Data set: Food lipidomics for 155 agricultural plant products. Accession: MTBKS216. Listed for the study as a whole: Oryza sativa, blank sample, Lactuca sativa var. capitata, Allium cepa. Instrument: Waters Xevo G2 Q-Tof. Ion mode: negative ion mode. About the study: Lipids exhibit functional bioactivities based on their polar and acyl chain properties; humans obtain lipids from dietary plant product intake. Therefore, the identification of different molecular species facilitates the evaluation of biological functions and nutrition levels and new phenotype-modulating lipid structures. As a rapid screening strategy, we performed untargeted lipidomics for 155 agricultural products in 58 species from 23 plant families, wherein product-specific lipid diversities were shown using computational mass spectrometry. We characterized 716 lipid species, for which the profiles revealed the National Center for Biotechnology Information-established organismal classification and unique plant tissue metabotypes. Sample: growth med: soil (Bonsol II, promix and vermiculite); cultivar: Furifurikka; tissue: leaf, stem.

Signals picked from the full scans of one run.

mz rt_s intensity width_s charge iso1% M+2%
219.8430 3 3.1e2 2 - - -
253.0020 3 1.9e2 2 - - -
189.8573 4 3.7e2 2 - - -
182.9239 5 5.2e2 2 - - -
221.8475 5 1.8e2 3 - - -
180.8436 5 4.6e2 3 - - -
168.8901 5 2.6e2 2 - - -
106.0405 5 2.3e2 1 - - -
341.0527 6 3.0e2 3 - - -
322.7145 6 2.0e2 3 - - -
178.9794 6 2.5e2 3 - - -
210.9025 7 3.6e2 2 - - -
220.8497 7 2.7e2 1 - - -
256.9580 7 2.4e2 3 - - -
168.9061 7 1.7e2 3 - - -
134.8651 7 5.1e2 4 - - -
219.8469 7 3.0e2 3 - - -
324.7088 7 2.2e2 3 - - -
206.9630 8 3.1e2 2 - - -
671.4661 8 1.8e2 1 - - -
189.8574 9 3.3e2 4 - - -
299.0044 9 2.6e2 1 - - -
132.8708 9 3.3e2 2 - - -
221.8447 9 1.7e2 2 - - -
160.8408 9 4.0e2 1 - - -
143.8646 9 2.9e2 2 - - -
180.9234 9 5.3e2 8 - - -
195.8178 9 2.6e2 1 - - -
106.0426 9 1.9e2 2 - - -
206.9760 10 1.7e2 2 - - -
141.8674 10 4.1e2 2 - - -
195.8094 10 1.8e2 3 - - -
164.8379 10 2.3e2 4 - - -
144.8837 10 2.3e2 2 - - -
184.9511 10 1.8e2 1 - - -
256.9536 11 3.1e2 3 - - -
187.8645 11 3.1e2 2 - - -
134.8643 11 5.8e2 1 - - -
322.7171 11 2.6e2 2 - - -
324.7119 11 1.5e2 2 - - -
146.9645 11 2.5e2 2 - - -
106.0412 11 1.7e2 3 - - -
180.9244 12 6.0e2 2 - - -
109.0408 12 5.8e2 6 - - -
142.8812 12 1.7e2 2 - - -
206.9719 12 5.8e2 1 - - -
197.8115 12 2.4e2 1 - - -
132.8711 12 1.9e2 2 - - -
134.8665 12 4.7e2 1 - - -
178.9763 12 3.2e2 1 - - -
210.9499 13 4.8e2 2 - - -
195.8140 13 1.8e2 2 - - -
162.8395 13 6.7e2 2 - - -
160.8423 13 6.2e2 3 - - -
180.8377 13 5.1e2 5 - - -
341.0499 13 2.2e2 3 - - -
182.9226 14 6.8e2 1 - - -
404.1012 14 2.5e2 1 - - -
203.9405 14 1.7e2 2 - - -
123.0544 14 1.6e2 2 - - -
387.1186 14 6.2e2 1 - - -
162.9371 14 4.5e2 2 - - -
215.0359 14 4.2e2 4 - - -
145.9491 14 3.2e2 4 - - -
242.0521 14 3.1e2 2 - - -
488.1898 14 2.5e2 2 - - -
114.0303 14 1.6e2 5 - - -
429.1209 15 6.8e2 8 - - -
158.9822 15 3.8e2 1 - - -
340.0527 15 3.6e2 3 - - -
215.0318 15 3.1e2 3 - - -
217.0359 15 2.5e2 1 - - -
243.0627 15 2.2e2 2 - - -
134.0479 15 4.2e2 4 - - -
111.0075 15 4.8e2 4 - - -
131.0366 15 4.3e2 4 - - -
119.0344 15 3.6e2 3 - - -
387.1151 16 6.9e2 4 - - -
295.0821 16 5.9e2 2 - - -
425.0760 16 4.2e2 3 - - -
158.9769 16 4.0e2 3 - - -
219.0192 16 2.8e2 2 - - -
180.0628 16 2.6e2 3 - - -
166.9936 16 1.6e2 2 - - -
144.0018 16 3.4e2 3 - - -
277.1087 16 2.2e2 1 - - -
449.2360 16 1.9e2 2 - - -
129.9755 17 7.0e2 4 - - -
481.1209 17 6.4e2 3 - - -
115.0053 17 5.6e2 2 - - -
715.2087 17 5.4e2 4 - - -
219.0127 17 3.4e2 4 - - -
433.2054 17 3.2e2 4 - - -
127.0451 17 2.1e2 4 - - -
295.0854 17 5.8e2 4 - - -
367.1116 17 5.0e2 5 - - -
198.0545 17 3.8e2 4 - - -
411.1245 17 3.7e2 3 - - -
175.0228 18 6.4e2 5 - - -
111.0109 18 5.4e2 3 - - -
